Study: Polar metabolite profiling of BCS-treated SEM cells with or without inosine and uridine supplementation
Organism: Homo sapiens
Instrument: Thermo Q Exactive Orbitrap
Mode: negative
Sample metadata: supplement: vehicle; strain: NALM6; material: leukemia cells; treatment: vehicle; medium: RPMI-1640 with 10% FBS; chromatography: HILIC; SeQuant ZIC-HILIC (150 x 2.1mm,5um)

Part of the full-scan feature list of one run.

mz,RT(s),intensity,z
197.693,714,1.5e5,-
247.046,714,1.4e5,-
95.014,714,1.2e5,-
319.031,715,1.1e6,1
375.038,715,2.1e5,-
148.995,715,1.4e5,-
136.995,717,1.2e6,-
421.043,717,8.2e5,-
135.988,717,7.6e5,-
214.986,717,6.0e5,-
139.995,717,4.8e5,-
267.072,717,3.6e5,-
418.962,717,3.5e5,-
420.047,717,2.4e5,-
459.905,717,2.2e5,-
98.967,717,2.0e5,-
126.987,717,1.7e5,-
335.062,717,1.2e5,-
75.024,717,8.3e4,-
128.037,718,1.3e6,-
138.021,718,1.2e6,-
461.057,718,7.3e5,-
219.969,718,6.9e5,-
125.996,718,6.5e5,-
259.046,718,5.1e5,-
215.978,718,4.2e5,-
340.061,718,2.0e5,-
201.982,718,1.9e5,-
198.028,718,1.8e5,-
260.993,718,1.5e5,-
123.988,718,1.5e5,-
197.949,718,1.4e5,-
96.009,718,1.2e5,-
96.960,719,1.7e6,-
167.990,719,5.8e5,-
154.995,719,3.0e5,-
288.036,719,2.4e5,-
317.936,719,2.3e5,-
153.987,719,1.9e5,-
233.155,719,1.2e5,-
